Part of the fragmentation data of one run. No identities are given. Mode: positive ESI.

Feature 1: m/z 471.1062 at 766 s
m/z 100.079; 6 / 109.108; 7 / 116.054; 32 / 133.971; 6 / 149.132; 6 / 150.127; 6 / 172.115; 22 / 236.079; 7 / 262.099; 7 / 264.266; 7 / 271.202; 8 / 286.040; 9 / 407.138; 7 / 433.269; 8 / 433.302; 6 / 453.326; 7 / 469.343; 10 / 471.103; 100

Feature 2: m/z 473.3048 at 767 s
m/z 105.067; 9 / 116.052; 28 / 165.125; 9 / 172.113; 27 / 172.136; 9 / 200.953; 16 / 252.946; 9 / 269.190; 9 / 286.033; 9 / 308.291; 9 / 312.199; 10 / 328.029; 10 / 409.347; 10 / 430.279; 9 / 470.326; 8 / 471.103; 56 / 471.333; 22 / 473.305; 100

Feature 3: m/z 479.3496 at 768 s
m/z 182.040; 9 / 221.144; 8 / 254.281; 9 / 272.097; 10 / 286.029; 12 / 342.856; 8 / 419.294; 8 / 421.302; 11 / 439.129; 30 / 446.218; 28 / 459.314; 9 / 476.313; 18 / 476.425; 12 / 476.566; 8 / 477.087; 9 / 477.331; 100 / 477.424; 12 / 479.346; 87

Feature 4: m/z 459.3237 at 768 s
m/z 135.081; 15 / 138.138; 13 / 153.018; 15 / 204.081; 12 / 212.984; 12 / 226.949; 13 / 292.083; 12 / 323.263; 12 / 324.890; 13 / 416.998; 13 / 438.322; 16 / 440.352; 12 / 441.334; 13 / 446.323; 11 / 456.480; 13 / 457.311; 19 / 457.434; 13 / 459.320; 100

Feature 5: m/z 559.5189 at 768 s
m/z 133.065; 11 / 175.033; 12 / 175.142; 14 / 192.997; 11 / 196.105; 15 / 253.190; 10 / 259.150; 14 / 287.222; 10 / 289.006; 13 / 301.079; 10 / 311.194; 10 / 352.911; 14 / 469.312; 13 / 493.334; 17 / 500.418; 10 / 556.464; 11 / 556.501; 11 / 559.513; 100

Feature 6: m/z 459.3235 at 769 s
m/z 149.134; 6 / 172.123; 8 / 197.094; 7 / 202.127; 6 / 208.155; 9 / 217.102; 7 / 258.097; 7 / 301.210; 7 / 322.198; 8 / 366.404; 6 / 401.304; 6 / 419.290; 6 / 436.306; 7 / 436.801; 6 / 456.262; 7 / 456.363; 8 / 457.307; 14 / 459.320; 100

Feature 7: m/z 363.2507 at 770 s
m/z 90.980; 17 / 139.002; 8 / 167.990; 21 / 226.952; 10 / 228.045; 8 / 228.950; 6 / 241.271; 9 / 251.121; 8 / 252.121; 8 / 264.269; 26 / 267.029; 10 / 323.313; 14 / 325.238; 7 / 345.322; 5 / 363.249; 100

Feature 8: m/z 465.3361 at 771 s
m/z 157.175; 13 / 217.052; 9 / 250.131; 12 / 260.118; 11 / 285.000; 10 / 311.292; 9 / 334.265; 11 / 343.294; 11 / 395.310; 9 / 421.330; 11 / 423.314; 10 / 442.836; 10 / 445.335; 9 / 451.361; 10 / 462.358; 11 / 463.337; 46 / 463.405; 23 / 465.332; 100

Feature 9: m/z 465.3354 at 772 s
m/z 135.003; 4 / 151.070; 3 / 172.115; 3 / 172.998; 3 / 203.953; 3 / 260.015; 4 / 264.272; 4 / 311.292; 3 / 419.355; 3 / 428.316; 4 / 447.322; 6 / 450.398; 4 / 451.429; 4 / 462.339; 4 / 462.401; 5 / 463.132; 4 / 463.335; 14 / 465.331; 100

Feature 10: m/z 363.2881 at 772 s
m/z 123.080; 11 / 158.964; 10 / 167.994; 7 / 176.104; 9 / 181.085; 8 / 220.005; 8 / 226.950; 34 / 227.955; 6 / 249.146; 9 / 278.898; 8 / 295.192; 7 / 296.860; 7 / 319.047; 9 / 320.300; 8 / 324.294; 9 / 361.256; 8 / 361.302; 8 / 363.284; 100

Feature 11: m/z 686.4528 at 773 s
m/z 150.127; 16 / 155.105; 5 / 175.151; 5 / 184.072; 4 / 235.101; 5 / 311.303; 5 / 316.111; 5 / 378.286; 5 / 378.336; 9 / 478.339; 4 / 479.406; 5 / 516.414; 4 / 682.616; 4 / 683.446; 4 / 683.620; 5 / 683.922; 5 / 683.974; 6 / 686.446; 100

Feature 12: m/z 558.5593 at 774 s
m/z 135.000; 63 / 135.081; 70 / 150.127; 75 / 200.945; 56 / 213.129; 56 / 236.926; 61 / 241.157; 65 / 243.179; 65 / 323.191; 56 / 371.288; 67 / 408.295; 73 / 421.922; 71 / 493.315; 68 / 513.451; 55 / 515.419; 55 / 529.402; 56 / 556.495; 60 / 556.565; 100

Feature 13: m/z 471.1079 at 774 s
m/z 116.051; 32 / 128.143; 8 / 166.989; 7 / 172.114; 65 / 173.118; 8 / 227.073; 10 / 257.147; 9 / 286.032; 8 / 299.203; 8 / 336.922; 10 / 409.360; 9 / 431.161; 24 / 432.162; 14 / 433.158; 21 / 468.349; 10 / 468.447; 8 / 469.465; 11 / 471.102; 100

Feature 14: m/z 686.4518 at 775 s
m/z 150.129; 17 / 158.963; 10 / 184.074; 30 / 186.078; 12 / 280.182; 10 / 309.290; 10 / 313.131; 10 / 321.187; 10 / 339.228; 11 / 379.264; 10 / 392.308; 9 / 462.288; 10 / 619.379; 11 / 642.433; 10 / 683.621; 21 / 683.988; 10 / 684.635; 14 / 686.447; 100

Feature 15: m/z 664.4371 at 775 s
m/z 102.072; 3 / 252.268; 4 / 264.267; 9 / 282.285; 2 / 311.297; 2 / 463.116; 3 / 464.105; 8 / 601.482; 2 / 639.058; 3 / 645.630; 3 / 646.625; 2 / 647.641; 2 / 660.571; 3 / 661.436; 3 / 661.593; 5 / 662.422; 3 / 662.600; 6 / 664.432; 100

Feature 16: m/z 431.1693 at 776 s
m/z 116.054; 13 / 172.116; 22 / 173.120; 6 / 226.949; 5 / 227.079; 100 / 228.081; 7 / 229.075; 9 / 245.090; 4 / 431.168; 74

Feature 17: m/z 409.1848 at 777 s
m/z 116.054; 15 / 172.117; 100 / 173.119; 10 / 204.089; 26 / 205.091; 3 / 206.085; 2

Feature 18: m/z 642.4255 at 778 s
m/z 116.051; 3 / 187.111; 3 / 221.146; 3 / 264.270; 4 / 265.282; 3 / 327.215; 2 / 443.960; 3 / 514.148; 3 / 598.474; 3 / 599.455; 4 / 601.504; 4 / 620.599; 3 / 621.595; 3 / 639.412; 4 / 639.992; 2 / 640.431; 3 / 640.615; 3 / 642.430; 100

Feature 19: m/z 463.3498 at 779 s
m/z 200.948; 7 / 202.121; 8 / 257.080; 6 / 279.197; 8 / 288.177; 8 / 326.300; 8 / 329.219; 6 / 394.297; 8 / 421.256; 9 / 435.316; 9 / 443.359; 6 / 460.313; 19 / 460.392; 7 / 460.971; 7 / 461.245; 9 / 461.290; 11 / 461.337; 100 / 463.348; 54

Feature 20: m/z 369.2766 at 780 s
m/z 107.969; 9 / 111.121; 10 / 164.907; 12 / 172.117; 10 / 175.947; 9 / 184.080; 12 / 184.891; 7 / 215.179; 8 / 234.976; 7 / 274.914; 8 / 279.213; 9 / 327.224; 17 / 345.961; 8 / 349.297; 10 / 366.224; 8 / 367.240; 10 / 367.302; 8 / 369.274; 100

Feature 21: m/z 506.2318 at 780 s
m/z 116.053; 8 / 137.064; 7 / 172.989; 12 / 174.099; 4 / 250.171; 4 / 256.298; 4 / 273.099; 6 / 302.138; 10 / 324.286; 4 / 334.106; 6 / 447.331; 4 / 463.322; 8 / 464.294; 5 / 464.369; 5 / 465.331; 7 / 503.431; 6 / 504.448; 17 / 506.226; 100

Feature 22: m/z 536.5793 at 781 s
m/z 157.092; 6 / 196.119; 5 / 281.305; 5 / 284.293; 16 / 316.135; 5 / 363.122; 4 / 401.937; 4 / 403.314; 5 / 449.324; 4 / 465.335; 7 / 477.346; 5 / 478.338; 4 / 493.352; 6 / 495.344; 7 / 498.374; 5 / 534.379; 6 / 534.560; 5 / 536.572; 100

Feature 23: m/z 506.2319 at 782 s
m/z 116.051; 15 / 150.125; 7 / 172.113; 12 / 172.987; 8 / 173.113; 7 / 252.281; 7 / 256.267; 8 / 270.320; 8 / 302.147; 8 / 314.996; 7 / 408.772; 8 / 450.363; 9 / 464.322; 9 / 464.374; 7 / 465.340; 12 / 468.302; 8 / 504.450; 20 / 506.228; 100

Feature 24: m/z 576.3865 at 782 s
m/z 109.101; 2 / 111.075; 3 / 172.109; 2 / 183.174; 2 / 220.141; 2 / 226.184; 4 / 294.320; 2 / 369.116; 2 / 435.308; 2 / 450.777; 2 / 456.359; 3 / 486.218; 2 / 487.285; 2 / 560.243; 2 / 573.421; 6 / 574.329; 2 / 574.424; 3 / 576.381; 100

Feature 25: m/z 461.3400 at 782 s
m/z 116.048; 3 / 121.104; 4 / 150.132; 5 / 158.084; 3 / 161.103; 3 / 254.197; 4 / 362.167; 4 / 404.286; 3 / 419.286; 5 / 420.081; 3 / 420.300; 3 / 422.097; 3 / 441.317; 4 / 444.306; 3 / 458.300; 4 / 458.334; 3 / 459.320; 30 / 461.335; 100

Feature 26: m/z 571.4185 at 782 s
m/z 107.088; 7 / 166.087; 5 / 271.243; 9 / 303.264; 4 / 322.218; 5 / 329.241; 5 / 369.281; 5 / 437.228; 5 / 485.323; 5 / 489.374; 5 / 528.401; 5 / 529.351; 5 / 529.442; 6 / 568.575; 6 / 569.010; 4 / 569.379; 6 / 569.454; 23 / 571.415; 100

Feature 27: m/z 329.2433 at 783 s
m/z 103.075; 14 / 161.012; 16 / 163.146; 15 / 178.171; 11 / 181.154; 15 / 193.187; 10 / 257.262; 10 / 268.268; 10 / 285.280; 13 / 286.278; 31 / 287.294; 19 / 289.255; 23 / 291.259; 11 / 310.148; 11 / 327.182; 11 / 327.225; 22 / 327.344; 10 / 329.241; 100

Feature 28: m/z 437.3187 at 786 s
m/z 137.129; 15 / 151.145; 13 / 171.079; 14 / 215.173; 15 / 229.079; 18 / 236.055; 20 / 248.107; 20 / 253.194; 18 / 310.302; 35 / 311.200; 14 / 390.139; 14 / 394.313; 14 / 419.327; 15 / 421.347; 14 / 422.339; 17 / 435.320; 22 / 435.374; 36 / 437.313; 100

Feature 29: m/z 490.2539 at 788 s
m/z 109.103; 26 / 142.164; 34 / 150.126; 40 / 163.074; 24 / 172.114; 38 / 225.013; 26 / 294.925; 29 / 336.937; 31 / 421.337; 35 / 447.316; 67 / 448.346; 30 / 450.331; 36 / 487.111; 58 / 487.400; 25 / 488.110; 70 / 488.321; 42 / 488.416; 50 / 490.247; 100

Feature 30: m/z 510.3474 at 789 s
m/z 147.113; 2 / 172.118; 3 / 173.118; 2 / 174.144; 2 / 232.143; 2 / 245.181; 2 / 274.270; 2 / 449.313; 2 / 452.312; 2 / 461.530; 2 / 507.308; 2 / 507.359; 5 / 507.473; 2 / 508.381; 5 / 508.470; 3 / 508.501; 2 / 508.575; 47 / 510.341; 100

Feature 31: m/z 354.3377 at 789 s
m/z 95.084; 2 / 99.062; 3 / 126.137; 3 / 155.177; 3 / 156.143; 2 / 183.932; 2 / 240.267; 2 / 241.994; 2 / 270.955; 2 / 271.971; 2 / 284.808; 3 / 289.163; 3 / 310.316; 3 / 313.162; 3 / 331.300; 3 / 352.219; 2 / 352.355; 12 / 354.334; 100

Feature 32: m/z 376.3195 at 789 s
m/z 123.113; 7 / 147.118; 8 / 167.999; 10 / 188.942; 10 / 245.222; 18 / 263.133; 11 / 272.073; 8 / 317.278; 12 / 318.279; 11 / 319.228; 8 / 334.304; 10 / 335.192; 7 / 336.973; 8 / 369.934; 7 / 374.199; 8 / 374.296; 8 / 374.340; 14 / 376.316; 100

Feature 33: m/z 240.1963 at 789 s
m/z 173.079; 50 / 181.159; 100 / 184.129; 51 / 199.129; 49 / 199.942; 48 / 222.185; 55

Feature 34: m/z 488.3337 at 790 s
m/z 150.129; 5 / 158.961; 3 / 164.146; 3 / 200.952; 3 / 226.952; 5 / 256.264; 3 / 284.033; 3 / 422.237; 5 / 431.349; 3 / 443.309; 3 / 445.303; 5 / 449.332; 5 / 485.116; 5 / 486.128; 5 / 486.331; 5 / 486.402; 4 / 486.498; 4 / 488.330; 100

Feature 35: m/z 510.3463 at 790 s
m/z 136.112; 5 / 156.136; 6 / 172.113; 6 / 216.064; 5 / 226.950; 6 / 298.054; 5 / 318.781; 5 / 366.297; 6 / 377.275; 6 / 435.275; 5 / 471.087; 8 / 472.106; 7 / 507.336; 8 / 508.348; 7 / 508.380; 9 / 508.479; 7 / 508.579; 100 / 510.344; 87

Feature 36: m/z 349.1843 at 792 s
m/z 179.997; 8 / 281.227; 9 / 299.741; 5 / 334.175; 7 / 336.277; 8 / 346.303; 7 / 347.163; 8 / 347.293; 6 / 349.183; 100

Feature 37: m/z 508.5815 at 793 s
m/z 143.084; 4 / 150.125; 7 / 167.139; 5 / 172.118; 5 / 175.149; 5 / 195.060; 5 / 217.102; 5 / 256.303; 9 / 258.961; 5 / 446.362; 5 / 463.416; 6 / 467.347; 8 / 468.154; 5 / 468.352; 4 / 492.556; 5 / 505.378; 9 / 506.468; 6 / 508.580; 100

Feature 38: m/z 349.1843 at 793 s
m/z 281.147; 5 / 308.882; 4 / 319.116; 4 / 322.345; 5 / 346.281; 6 / 347.215; 5 / 347.263; 6 / 347.330; 5 / 349.183; 100

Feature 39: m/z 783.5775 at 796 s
m/z 146.983; 2 / 184.073; 7 / 301.140; 5 / 393.297; 100 / 394.300; 22 / 395.304; 5 / 413.265; 46 / 414.269; 15 / 415.270; 3 / 780.546; 3 / 781.565; 2

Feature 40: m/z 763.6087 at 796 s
m/z 103.054; 4 / 135.107; 4 / 150.126; 6 / 167.977; 5 / 184.073; 34 / 185.074; 5 / 203.184; 5 / 393.296; 100 / 393.386; 4 / 394.301; 11 / 413.264; 5 / 427.294; 5 / 441.236; 6 / 514.461; 4 / 697.519; 5 / 760.474; 5 / 760.582; 13 / 761.579; 7

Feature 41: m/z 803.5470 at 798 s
m/z 125.002; 22 / 129.986; 13 / 136.113; 16 / 146.980; 31 / 151.126; 12 / 184.072; 100 / 185.077; 12 / 206.059; 12 / 413.267; 41 / 414.265; 22 / 461.339; 15 / 471.238; 24 / 475.384; 19 / 774.542; 14 / 799.668; 13 / 800.669; 18 / 801.611; 17 / 801.664; 47

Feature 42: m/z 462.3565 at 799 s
m/z 109.102; 3 / 166.086; 5 / 216.089; 3 / 226.952; 5 / 254.245; 4 / 262.232; 3 / 306.916; 3 / 319.244; 2 / 324.263; 2 / 393.296; 4 / 400.950; 3 / 423.315; 2 / 457.739; 2 / 459.327; 9 / 460.323; 13 / 460.394; 4 / 460.556; 3 / 462.354; 100

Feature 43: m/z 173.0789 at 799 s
m/z 135.103; 6 / 146.095; 8 / 159.110; 12 / 160.098; 7 / 173.077; 100

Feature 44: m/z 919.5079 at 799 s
m/z 146.979; 3 / 259.090; 3 / 261.131; 4 / 462.355; 6 / 463.354; 4 / 465.344; 3 / 468.348; 2 / 471.247; 100 / 472.250; 24 / 473.110; 3 / 473.244; 7 / 475.388; 41 / 476.389; 10 / 477.388; 5 / 479.350; 4 / 652.592; 3 / 915.731; 3 / 917.685; 6

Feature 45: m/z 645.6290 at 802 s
m/z 135.103; 8 / 146.984; 8 / 150.124; 7 / 173.080; 11 / 174.113; 9 / 175.026; 8 / 280.173; 7 / 328.196; 7 / 334.308; 100 / 335.313; 33 / 356.357; 7 / 370.918; 9 / 595.443; 7 / 597.431; 7 / 629.431; 8 / 630.447; 7 / 643.436; 17 / 644.004; 7

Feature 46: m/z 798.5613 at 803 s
m/z 134.095; 3 / 136.112; 100 / 137.115; 11 / 150.128; 3 / 172.117; 3 / 184.074; 31 / 185.079; 5 / 471.078; 2 / 472.107; 3 / 473.100; 7 / 474.100; 8 / 475.099; 10 / 477.082; 3 / 511.376; 2 / 518.367; 2 / 795.477; 2 / 795.570; 3 / 796.554; 4

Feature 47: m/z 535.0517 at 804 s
m/z 116.053; 18 / 117.055; 2 / 128.144; 2 / 172.115; 40 / 173.118; 5 / 282.279; 6 / 284.293; 3 / 286.031; 5 / 300.288; 4 / 471.105; 100 / 472.108; 29 / 473.103; 69 / 474.104; 11 / 475.101; 3 / 533.364; 3

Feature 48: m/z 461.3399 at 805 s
m/z 147.085; 7 / 159.962; 7 / 168.996; 6 / 276.250; 7 / 279.145; 7 / 302.795; 7 / 304.904; 6 / 309.187; 6 / 330.102; 7 / 344.273; 6 / 385.219; 7 / 394.331; 7 / 405.362; 6 / 414.363; 6 / 440.374; 6 / 459.321; 57 / 459.369; 12 / 461.337; 100

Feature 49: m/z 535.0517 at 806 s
m/z 116.053; 8 / 117.056; 6 / 172.116; 54 / 173.118; 8 / 282.278; 31 / 284.293; 8 / 300.288; 6 / 306.112; 7 / 471.106; 100 / 472.108; 22 / 473.103; 79 / 474.103; 10 / 493.237; 6 / 493.359; 6 / 495.329; 6 / 532.475; 7 / 533.366; 6 / 533.483; 12

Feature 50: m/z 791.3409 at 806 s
m/z 130.159; 17 / 150.126; 7 / 172.114; 18 / 184.073; 36 / 184.187; 7 / 185.075; 9 / 268.021; 6 / 286.033; 9 / 355.264; 5 / 471.106; 100 / 472.107; 33 / 473.101; 54 / 474.098; 13 / 723.537; 10 / 787.653; 5 / 788.506; 7 / 788.613; 13 / 789.624; 8

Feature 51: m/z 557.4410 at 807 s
m/z 107.050; 2 / 125.072; 2 / 150.129; 5 / 187.159; 2 / 232.173; 2 / 247.135; 2 / 254.247; 2 / 259.237; 2 / 282.279; 5 / 315.133; 2 / 337.209; 2 / 420.878; 2 / 461.375; 2 / 541.442; 2 / 553.866; 2 / 554.364; 2 / 554.565; 6 / 557.440; 100

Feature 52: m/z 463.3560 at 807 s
m/z 119.087; 3 / 147.112; 2 / 150.125; 3 / 173.112; 3 / 226.956; 2 / 228.052; 2 / 283.160; 2 / 395.169; 2 / 419.324; 2 / 420.789; 2 / 425.135; 3 / 425.291; 3 / 460.322; 3 / 460.375; 18 / 461.153; 2 / 461.338; 26 / 461.376; 12 / 463.354; 100

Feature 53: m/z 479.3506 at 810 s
m/z 135.004; 5 / 202.074; 5 / 205.081; 5 / 262.061; 5 / 274.915; 5 / 277.919; 6 / 301.992; 5 / 390.133; 7 / 405.286; 5 / 439.133; 9 / 441.302; 25 / 442.301; 6 / 459.330; 7 / 476.322; 6 / 476.425; 11 / 477.094; 14 / 477.332; 100 / 479.352; 100

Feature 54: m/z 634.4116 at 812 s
m/z 150.124; 13 / 226.954; 15 / 264.272; 35 / 272.154; 11 / 362.923; 24 / 419.279; 25 / 430.909; 12 / 445.299; 20 / 446.292; 14 / 581.347; 16 / 597.464; 13 / 618.616; 12 / 630.457; 13 / 631.436; 49 / 632.430; 27 / 632.483; 29 / 632.602; 60 / 634.409; 100

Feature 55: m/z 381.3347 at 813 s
m/z 158.962; 7 / 172.123; 6 / 188.116; 10 / 216.923; 5 / 226.953; 10 / 227.145; 11 / 230.088; 5 / 235.041; 6 / 264.268; 9 / 338.346; 5 / 342.205; 7 / 351.217; 7 / 367.348; 8 / 379.192; 9 / 379.243; 6 / 379.293; 8 / 381.331; 100

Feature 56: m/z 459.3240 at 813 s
m/z 116.052; 21 / 124.083; 19 / 147.121; 16 / 172.115; 17 / 184.979; 18 / 198.990; 17 / 217.102; 24 / 254.151; 22 / 279.145; 18 / 282.283; 20 / 284.319; 21 / 372.329; 23 / 375.415; 18 / 417.318; 18 / 443.344; 20 / 446.513; 22 / 457.359; 26 / 459.324; 100

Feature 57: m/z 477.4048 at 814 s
m/z 116.054; 6 / 172.115; 6 / 174.113; 4 / 196.127; 5 / 282.279; 5 / 286.016; 3 / 288.033; 2 / 289.037; 3 / 290.029; 2 / 421.352; 2 / 447.300; 2 / 461.344; 2 / 474.112; 5 / 474.744; 3 / 475.100; 29 / 475.324; 8 / 475.390; 7 / 477.402; 100

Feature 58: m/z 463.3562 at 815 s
m/z 128.045; 1 / 135.001; 2 / 150.047; 1 / 172.845; 1 / 215.151; 1 / 252.273; 1 / 259.138; 1 / 266.126; 1 / 268.182; 1 / 270.973; 1 / 283.280; 1 / 296.293; 2 / 315.345; 1 / 423.317; 1 / 445.816; 1 / 460.383; 1 / 461.338; 15 / 463.354; 100

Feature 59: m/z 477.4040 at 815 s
m/z 118.048; 6 / 137.006; 3 / 153.006; 4 / 173.114; 4 / 174.111; 4 / 228.235; 3 / 235.071; 4 / 270.975; 8 / 282.276; 8 / 283.282; 5 / 296.193; 3 / 437.273; 3 / 439.136; 7 / 474.109; 4 / 475.101; 16 / 475.320; 8 / 475.372; 7 / 477.403; 100

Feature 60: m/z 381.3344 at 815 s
m/z 158.959; 7 / 184.068; 5 / 188.118; 4 / 215.969; 7 / 217.158; 4 / 245.143; 5 / 264.266; 3 / 265.192; 4 / 315.065; 3 / 323.142; 5 / 338.339; 4 / 342.220; 5 / 345.426; 5 / 363.291; 5 / 364.164; 3 / 366.329; 3 / 379.287; 5 / 381.332; 100

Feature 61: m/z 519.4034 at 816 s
m/z 150.126; 25 / 180.075; 10 / 237.010; 10 / 238.019; 10 / 270.315; 14 / 282.079; 15 / 360.206; 10 / 405.326; 11 / 459.377; 10 / 477.334; 21 / 478.333; 19 / 479.354; 46 / 480.352; 11 / 503.477; 10 / 517.380; 13 / 517.420; 10 / 517.459; 21 / 519.396; 100

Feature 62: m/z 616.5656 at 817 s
m/z 137.134; 6 / 150.128; 16 / 171.117; 6 / 173.080; 17 / 174.140; 7 / 216.142; 9 / 333.961; 7 / 344.155; 7 / 345.208; 6 / 373.183; 6 / 410.354; 7 / 530.339; 9 / 577.433; 9 / 613.441; 19 / 613.539; 9 / 614.456; 12 / 614.564; 8 / 616.563; 100

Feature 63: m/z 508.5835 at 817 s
m/z 137.132; 4 / 151.041; 4 / 189.016; 5 / 220.027; 5 / 229.177; 4 / 241.161; 5 / 243.205; 5 / 279.099; 4 / 441.297; 41 / 442.298; 15 / 443.296; 11 / 464.352; 13 / 465.361; 8 / 466.371; 9 / 505.392; 6 / 506.476; 13 / 506.597; 6 / 508.579; 100

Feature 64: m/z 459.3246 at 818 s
m/z 118.051; 25 / 134.095; 24 / 172.115; 31 / 265.967; 20 / 266.172; 27 / 371.174; 25 / 387.390; 20 / 393.279; 21 / 417.316; 32 / 418.328; 20 / 435.364; 24 / 441.318; 24 / 442.309; 23 / 456.931; 20 / 457.221; 21 / 457.312; 37 / 457.344; 45 / 459.320; 100

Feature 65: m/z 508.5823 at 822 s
m/z 141.130; 5 / 150.126; 9 / 165.053; 5 / 256.261; 7 / 256.301; 6 / 277.213; 5 / 340.264; 5 / 381.323; 5 / 441.296; 45 / 442.300; 25 / 443.306; 5 / 464.356; 8 / 465.371; 14 / 469.228; 5 / 505.453; 5 / 506.387; 10 / 506.471; 12 / 508.579; 100

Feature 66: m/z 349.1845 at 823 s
m/z 122.078; 4 / 162.991; 7 / 164.142; 6 / 176.112; 6 / 206.096; 4 / 225.146; 5 / 260.954; 4 / 309.029; 4 / 335.172; 6 / 336.157; 4 / 346.252; 5 / 347.126; 6 / 347.168; 5 / 347.200; 5 / 347.251; 7 / 347.334; 3 / 349.182; 100

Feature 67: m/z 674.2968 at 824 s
m/z 150.125; 12 / 156.138; 14 / 172.119; 9 / 173.115; 10 / 210.095; 13 / 243.072; 8 / 259.103; 12 / 282.095; 30 / 283.092; 7 / 314.069; 43 / 315.070; 13 / 316.068; 11 / 346.044; 8 / 468.111; 8 / 671.635; 8 / 672.567; 11 / 672.640; 9 / 674.292; 100

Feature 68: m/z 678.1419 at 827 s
m/z 116.053; 13 / 150.128; 25 / 156.136; 13 / 172.113; 29 / 206.009; 55 / 237.982; 22 / 259.096; 10 / 379.153; 48 / 380.154; 11 / 381.154; 9 / 409.091; 17 / 674.658; 11 / 675.302; 10 / 675.454; 14 / 675.653; 10 / 676.290; 28 / 676.584; 11 / 678.138; 100

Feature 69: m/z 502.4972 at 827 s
m/z 156.136; 14 / 199.181; 22 / 200.183; 19 / 217.190; 12 / 234.126; 9 / 319.095; 8 / 455.418; 44 / 456.422; 21 / 459.326; 35 / 460.334; 10 / 461.338; 100 / 462.340; 25 / 463.352; 95 / 464.358; 29 / 465.369; 14 / 480.345; 11 / 500.432; 19 / 502.492; 49

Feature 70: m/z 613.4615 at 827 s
m/z 135.001; 18 / 150.128; 26 / 169.017; 19 / 173.076; 41 / 199.148; 16 / 226.958; 19 / 289.105; 16 / 307.265; 20 / 310.309; 38 / 311.313; 30 / 332.293; 21 / 411.119; 24 / 441.335; 18 / 477.407; 25 / 478.402; 26 / 611.444; 83 / 611.526; 53 / 613.457; 100

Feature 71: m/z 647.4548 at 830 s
m/z 136.107; 17 / 150.127; 38 / 172.115; 20 / 173.074; 30 / 283.173; 15 / 359.215; 32 / 360.203; 19 / 361.235; 24 / 412.233; 22 / 413.241; 15 / 434.289; 15 / 587.431; 18 / 604.454; 16 / 631.532; 16 / 644.605; 57 / 645.445; 69 / 645.594; 46 / 647.451; 100

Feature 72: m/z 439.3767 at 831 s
m/z 121.102; 2 / 123.118; 2 / 140.150; 2 / 172.113; 2 / 173.136; 2 / 272.249; 1 / 273.258; 2 / 283.199; 2 / 325.278; 2 / 338.702; 2 / 392.377; 2 / 397.364; 2 / 403.349; 2 / 423.362; 2 / 437.228; 2 / 437.357; 3 / 437.472; 2 / 439.374; 100

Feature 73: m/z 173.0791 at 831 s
m/z 134.096; 8 / 135.104; 8 / 160.099; 14 / 173.077; 100

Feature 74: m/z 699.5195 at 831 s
m/z 150.127; 100 / 151.128; 22 / 425.140; 21 / 456.323; 23 / 462.346; 25 / 463.341; 22 / 511.378; 21 / 512.381; 22 / 513.385; 40 / 514.402; 33 / 568.444; 25 / 569.455; 44 / 641.579; 24 / 695.440; 27 / 696.425; 34 / 697.433; 24 / 697.483; 73 / 699.512; 35

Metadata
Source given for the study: mixed oral bacterial isolates
MS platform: maXis
This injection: material: biofilm extract
Title: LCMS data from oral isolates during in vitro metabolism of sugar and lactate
